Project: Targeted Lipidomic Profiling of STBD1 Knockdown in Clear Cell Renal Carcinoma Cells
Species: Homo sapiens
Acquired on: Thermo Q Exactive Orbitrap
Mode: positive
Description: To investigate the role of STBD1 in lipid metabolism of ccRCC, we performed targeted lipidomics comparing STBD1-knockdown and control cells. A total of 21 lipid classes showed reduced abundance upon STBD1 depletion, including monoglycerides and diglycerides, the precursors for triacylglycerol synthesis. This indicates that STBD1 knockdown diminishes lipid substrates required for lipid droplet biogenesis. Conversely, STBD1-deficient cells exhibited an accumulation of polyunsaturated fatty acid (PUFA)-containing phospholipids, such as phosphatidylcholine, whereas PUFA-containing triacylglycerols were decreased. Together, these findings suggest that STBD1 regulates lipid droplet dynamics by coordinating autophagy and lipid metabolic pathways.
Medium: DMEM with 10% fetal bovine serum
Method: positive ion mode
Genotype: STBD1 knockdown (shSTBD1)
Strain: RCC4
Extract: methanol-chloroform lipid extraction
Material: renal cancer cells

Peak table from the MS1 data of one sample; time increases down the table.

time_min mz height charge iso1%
10.40 966.687 2.3e5 1 55
10.40 1504.108 1.7e5 1 81
10.40 1480.111 1.3e5 1 105
10.40 611.541 1.3e5 - -
10.40 853.680 1.1e5 1 70
10.40 806.603 1.0e5 1 43
10.40 502.293 9.9e4 - -
10.40 1498.157 8.8e4 1 130
10.40 790.512 7.9e4 - -
10.40 392.292 7.5e4 - -
10.40 1530.126 7.5e4 - -
10.40 1547.154 7.0e4 - -
10.40 1431.097 6.3e4 - -
10.40 1496.133 6.2e4 1 69
10.40 1542.118 5.8e4 - -
10.40 945.706 5.7e4 - -
10.40 1525.174 5.5e4 - -
10.40 226.180 4.5e4 - -
10.40 516.333 3.9e4 - -
10.40 884.614 3.7e4 - -
10.40 267.232 3.2e4 - -
10.40 239.164 2.8e4 - -
10.43 890.664 7.0e5 1 62
10.43 800.558 6.5e5 1 51
10.43 750.537 4.2e5 1 46
10.43 940.671 3.0e5 - -
10.43 822.540 2.3e5 1 44
10.43 430.426 1.1e5 2 57
10.43 1502.089 1.1e5 - -
10.43 859.845 9.7e4 - -
10.43 864.511 8.3e4 - -
10.43 1525.079 6.0e4 - -
10.43 239.149 5.1e4 - -
10.43 474.285 4.7e4 - -
10.43 707.714 3.4e4 - -
10.45 678.543 2.7e5 1 39
10.45 912.646 2.0e5 1 60
10.45 772.527 1.9e5 1 47
10.45 587.540 7.2e4 - -
10.45 659.598 6.1e4 - -
10.45 1251.830 5.8e4 - -
10.45 251.164 2.9e4 - -
10.48 406.329 2.0e5 1 24
10.48 288.922 6.2e4 - -
10.48 700.527 5.4e4 - -
10.48 437.194 5.4e4 - -
10.48 413.266 4.9e4 - -
10.48 834.638 4.6e4 - -
10.48 226.951 3.7e4 - -
10.51 886.630 4.1e5 1 61
10.51 636.677 1.9e5 1 47
10.53 589.481 4.9e5 1 45
10.53 726.541 4.8e5 1 34
10.53 852.569 4.3e5 1 57
10.53 781.622 2.4e5 1 37
10.53 807.636 1.6e5 1 57
10.53 563.540 1.5e5 1 36
10.53 639.496 1.5e5 - -
10.53 748.523 1.4e5 1 56
10.53 605.454 6.6e4 - -
10.56 759.638 5.3e5 1 46
10.56 992.701 2.7e5 1 65
10.56 665.510 2.5e5 1 52
10.56 970.721 1.9e5 1 39
10.56 842.543 1.2e5 - -
10.56 751.565 8.5e4 - -
10.56 253.216 8.4e4 - -
10.56 1514.149 6.0e4 - -
10.56 569.463 5.9e4 - -
10.56 1535.123 5.1e4 - -
10.56 283.175 4.6e4 - -
10.56 790.094 4.6e4 - -
10.58 730.573 6.7e5 1 42
10.58 776.556 3.9e5 1 48
10.58 660.556 1.7e5 - -
10.58 554.551 1.4e5 - -
10.58 762.529 1.2e5 - -
10.58 665.536 8.0e4 - -
10.58 852.649 6.9e4 - -
10.61 524.540 2.5e5 - -
10.61 802.572 2.3e5 - -
10.61 1540.161 1.7e5 - -
10.61 1538.149 1.5e5 - -
10.61 1191.398 1.2e5 2 197
10.61 1586.146 1.1e5 - -
10.61 1542.181 1.0e5 - -
10.61 1591.185 9.0e4 - -
10.61 1562.145 8.9e4 1 133
10.61 1536.133 8.7e4 1 95
10.61 613.556 8.6e4 - -
10.64 797.589 4.3e5 2 54
10.64 758.606 4.2e5 1 48
10.64 833.651 4.0e5 1 59
10.64 1204.405 3.8e5 2 206
10.64 824.109 3.7e5 - -
10.64 880.593 2.9e5 - -
10.64 1550.212 2.4e5 1 92
10.64 1123.902 2.2e5 - -
10.64 870.556 2.1e5 1 48
10.64 1572.193 1.9e5 1 123
10.64 905.607 1.9e5 1 31
10.64 916.679 1.6e5 1 51
10.64 1217.413 1.6e5 2 186
10.64 872.570 1.6e5 - -
10.64 846.671 1.2e5 1 52
10.64 1238.899 1.1e5 - -
10.64 784.619 9.6e4 - -
10.64 424.363 8.6e4 - -
10.64 1183.402 8.1e4 - -
10.64 233.190 4.8e4 - -
10.66 1602.242 4.7e5 1 102
10.66 1624.228 3.3e5 1 110
10.66 563.457 2.4e5 - -
10.66 1598.710 1.7e5 - -
10.66 1516.166 1.3e5 - -
10.66 832.655 1.2e5 - -
10.66 837.656 9.1e4 - -
10.66 908.567 6.8e4 - -
10.66 413.785 6.4e4 - -
10.66 311.222 6.4e4 - -
10.66 311.258 5.1e4 - -
10.66 253.180 5.0e4 - -
10.66 249.185 3.3e4 - -
10.69 522.630 6.7e5 1 21
10.69 785.654 5.6e5 1 50
10.69 1336.223 2.4e5 - -
10.69 848.615 1.4e5 1 63
10.69 849.658 1.3e5 - -
10.69 792.553 1.1e5 - -
10.69 829.798 1.0e5 - -
10.69 921.591 9.7e4 - -
10.69 766.613 8.0e4 - -
10.69 269.247 7.5e4 - -
10.69 1008.543 7.0e4 - -
10.69 265.216 7.0e4 - -
10.69 252.204 4.9e4 - -
10.69 483.408 4.8e4 - -
10.71 868.558 5.6e5 1 58
10.71 946.574 2.7e5 1 49
10.71 852.588 2.1e5 - -
10.71 1185.043 1.9e5 - -
10.71 894.570 1.6e5 - -
10.71 1015.568 9.6e4 - -
10.71 936.544 9.0e4 - -
10.71 620.598 7.0e4 - -
10.71 283.190 6.5e4 - -
10.71 600.468 5.9e4 - -
10.71 917.596 5.0e4 - -
10.71 854.592 4.6e4 - -
10.74 822.601 6.8e5 1 83
10.74 904.602 4.8e5 - -
10.74 822.662 3.7e5 1 49
10.74 895.577 3.2e5 1 58
10.74 804.590 2.8e5 1 60
10.74 844.643 1.9e5 1 54
10.74 1376.144 1.7e5 1 68
10.74 940.557 8.8e4 - -
10.74 1014.559 8.4e4 - -
10.77 665.656 5.5e4 - -
10.79 615.496 3.3e5 1 35
10.79 579.619 2.5e5 - -
10.79 288.922 6.8e4 - -
10.79 631.470 6.7e4 - -
10.79 226.951 5.4e4 - -
10.82 742.536 1.4e5 1 48
10.82 968.700 5.5e4 - -
10.85 699.554 3.8e5 1 52
10.85 820.620 3.6e5 1 48
10.85 622.661 1.7e5 1 50
10.85 732.746 1.4e5 1 50
10.85 942.687 1.1e5 - -
10.85 722.529 5.2e4 - -
10.85 830.801 3.7e4 - -
10.87 756.635 5.9e5 1 43
10.87 641.512 4.6e5 - -
10.87 738.624 3.3e5 - -
10.87 782.604 3.1e5 1 54
10.87 776.559 2.3e5 1 56
10.87 782.650 2.0e5 - -
10.87 1578.143 1.7e5 1 104
10.87 636.556 1.5e5 1 32
10.87 764.641 1.2e5 - -
10.87 819.289 1.1e5 - -
10.87 657.486 8.2e4 - -
10.87 1604.163 8.0e4 - -
10.87 690.543 6.0e4 - -
10.87 763.777 4.1e4 - -
10.87 270.243 3.0e4 - -
10.90 862.630 2.7e5 1 49
10.90 846.635 2.2e5 1 64
10.90 786.638 1.7e5 - -
10.90 1500.138 1.0e5 1 57
10.90 823.641 9.9e4 - -
10.90 1359.852 8.0e4 1 126
10.90 830.522 7.1e4 - -
10.90 366.139 6.3e4 - -
10.90 227.127 5.9e4 - -
10.90 437.434 4.7e4 - -
10.90 703.575 4.3e4 - -
10.90 285.206 4.2e4 - -
10.90 757.556 3.5e4 - -
10.90 806.567 3.5e4 - -
10.92 776.617 3.9e5 1 52
10.92 787.670 3.6e5 - -
10.92 1536.097 3.2e5 1 109
10.92 824.653 2.8e5 1 43
10.92 847.691 2.8e5 1 34
10.92 614.549 2.3e5 1 31
10.92 677.692 2.3e5 1 44
10.92 784.526 2.0e5 1 51
10.92 1558.078 2.0e5 1 103
10.92 1556.162 2.0e5 1 105
10.92 1534.180 1.8e5 1 84
10.92 665.510 1.6e5 1 34
10.92 1518.146 1.6e5 1 80
10.92 1540.130 1.4e5 1 78
10.92 574.556 1.4e5 - -
10.92 631.565 1.4e5 1 31
10.92 1582.178 9.9e4 1 109
10.92 640.565 6.7e4 - -
10.92 707.797 6.3e4 - -
10.92 681.485 6.1e4 - -
10.92 868.619 5.1e4 - -
10.92 490.447 5.1e4 - -
10.92 536.166 3.6e4 - -
10.92 707.540 3.5e4 - -
10.95 716.559 6.5e5 1 37
10.95 980.702 3.6e5 - -
10.95 794.567 2.9e5 1 46
10.95 761.654 2.6e5 1 49
10.95 852.504 1.0e5 1 35
10.95 738.542 9.7e4 - -
10.95 369.352 8.7e4 - -
10.95 1562.112 8.4e4 - -
10.95 994.717 5.5e4 - -
10.95 428.385 5.2e4 - -
10.95 536.444 5.2e4 - -
10.95 764.776 4.9e4 - -
10.95 569.463 4.4e4 - -
10.95 488.395 3.6e4 - -
10.95 385.350 2.7e4 - -
10.97 1287.830 6.8e5 1 74
10.97 808.667 4.1e5 1 37
10.97 632.635 2.2e5 1 42
10.97 858.522 2.0e5 1 61
10.97 812.702 2.0e5 - -
10.97 806.820 1.6e5 1 59
10.97 783.637 1.6e5 - -
10.97 794.687 1.4e5 - -
10.97 1247.837 1.4e5 - -
10.97 790.657 1.3e5 1 65
10.97 535.593 9.8e4 - -
10.97 816.551 9.3e4 1 48
10.97 563.443 7.9e4 1 52
10.97 302.305 4.9e4 - -
10.97 274.092 4.4e4 - -
10.97 994.498 3.0e4 - -
10.97 849.497 2.6e4 - -
11.00 1309.812 1.2e5 1 74
11.00 647.502 9.2e4 - -
11.00 926.509 6.5e4 1 67
11.00 473.265 3.9e4 - -
11.00 916.481 3.4e4 - -
11.03 662.693 1.5e5 1 46
11.03 599.492 1.4e5 2 83
11.03 561.609 9.0e4 - -
11.03 869.560 3.6e4 - -
11.03 880.593 3.3e4 - -
11.05 642.516 1.5e5 1 20
11.05 623.645 1.5e5 1 50
11.05 577.481 9.2e4 - -
11.05 454.923 6.3e4 - -
11.05 673.516 5.1e4 - -
11.05 848.493 4.6e4 - -
11.05 765.644 3.3e4 - -
11.05 694.496 2.9e4 - -
11.08 799.671 2.5e5 1 52
11.08 685.436 1.2e5 - -
11.08 813.685 1.1e5 - -
11.08 757.594 9.9e4 - -
11.08 821.654 8.7e4 - -
11.08 668.499 6.1e4 - -
11.08 733.729 6.0e4 1 52
11.08 346.333 5.8e4 - -
11.08 272.970 2.5e4 - -
11.11 626.515 6.1e5 1 44
11.11 609.535 4.8e5 - -
11.11 1198.092 4.0e5 1 74
11.11 848.654 1.6e5 1 69
11.11 605.586 1.5e5 1 40
11.11 678.528 1.5e5 1 45
11.11 299.258 8.4e4 - -
11.11 1197.798 8.1e4 1 68
11.11 570.548 7.1e4 - -
11.13 603.497 2.7e5 1 43
11.13 667.528 2.6e5 1 42
11.13 662.572 4.6e4 - -
11.13 773.655 4.5e4 - -
11.13 683.502 4.1e4 - -
11.13 820.584 3.0e4 - -
11.16 686.440 6.1e4 1 31
11.19 649.517 5.2e5 1 47
11.19 666.580 3.7e5 1 45
11.19 780.591 3.3e5 1 48
11.19 565.567 1.8e5 1 32
11.19 629.512 1.8e5 1 46
11.19 798.601 1.6e5 1 46
11.19 866.664 1.6e5 1 61
11.19 627.536 1.1e5 - -
11.19 665.491 1.1e5 - -
11.19 644.598 1.0e5 - -
11.19 587.549 9.9e4 - -
11.19 804.590 9.6e4 1 46
11.19 666.640 9.6e4 1 56
11.19 666.687 8.1e4 - -
11.19 626.588 6.9e4 - -
11.19 776.772 6.8e4 - -
11.19 835.667 6.7e4 1 54
11.19 802.576 6.6e4 1 51
11.19 933.692 6.2e4 - -
11.19 814.689 6.0e4 - -
11.19 888.646 5.4e4 - -
11.19 870.634 5.1e4 1 68
11.19 661.614 5.0e4 - -
11.19 773.762 3.6e4 - -
11.19 422.303 2.7e4 - -
11.19 707.751 2.4e4 - -
11.22 794.604 4.3e5 1 48
11.22 828.649 3.9e5 1 50
11.22 630.619 2.5e5 1 41
11.22 824.615 2.3e5 1 50
11.22 1116.778 2.3e5 1 75
11.22 1470.942 1.5e5 1 75
11.22 850.630 1.1e5 1 49
11.22 648.630 9.4e4 - -
11.22 1492.926 9.2e4 1 76
11.22 1224.758 8.3e4 1 72
11.22 675.533 8.2e4 - -
11.22 1214.728 7.2e4 1 74
11.22 972.736 6.7e4 - -
11.22 824.557 4.5e4 - -
11.22 644.562 4.1e4 - -
11.22 280.235 2.5e4 - -
11.22 821.622 2.5e4 - -
11.24 754.575 4.1e5 1 48
11.24 660.677 6.9e4 1 56
11.24 862.592 3.9e4 1 80
11.24 799.545 3.5e4 - -
11.27 806.648 6.2e5 1 50
11.27 1130.755 4.5e5 1 67
11.27 1108.773 4.2e5 1 65
11.27 758.651 2.8e5 1 46
11.27 784.667 1.7e5 1 50
11.27 536.614 1.7e5 - -
11.27 622.613 6.9e4 1 46
11.27 892.603 4.6e4 - -
11.27 489.945 4.3e4 - -
11.30 1267.863 1.3e5 1 61
11.30 717.566 1.1e5 - -
11.30 1289.845 8.7e4 - -
11.30 713.703 4.8e4 1 54
11.30 712.610 4.8e4 - -
11.30 660.591 4.7e4 - -
11.30 848.617 4.5e4 - -
11.30 777.775 3.6e4 - -
11.30 430.914 3.3e4 - -
11.30 432.239 2.6e4 - -
11.32 828.589 2.3e5 1 62
11.32 731.715 1.6e5 1 41
11.32 850.571 1.6e5 1 45
11.32 918.558 4.9e4 - -
11.35 691.528 4.6e5 1 49
11.35 686.573 1.6e5 1 47
11.35 602.549 1.4e5 - -
11.35 707.500 1.2e5 1 68
11.35 838.591 1.2e5 1 40
11.35 899.739 1.2e5 1 80
11.35 623.502 8.9e4 - -
11.35 701.569 7.6e4 - -
11.35 822.600 5.6e4 - -
11.35 362.926 3.4e4 - -
11.35 352.898 2.4e4 - -
11.38 618.580 3.1e5 1 44
11.38 278.893 3.3e4 - -
11.38 906.578 3.1e4 - -
11.38 424.897 2.9e4 - -
11.38 385.295 2.7e4 - -
11.40 850.670 4.8e5 1 60
11.40 796.666 2.6e5 1 45
11.40 1134.789 1.8e5 1 67
11.40 828.693 1.8e5 - -
11.40 778.655 1.5e5 1 60
11.40 666.640 8.6e4 - -
11.40 810.682 8.2e4 1 42
11.40 568.567 7.6e4 - -
11.40 681.688 5.0e4 - -
11.40 675.555 3.0e4 - -
11.43 704.559 5.4e5 1 40
11.43 864.607 1.4e5 1 56
11.43 726.541 1.2e5 1 46
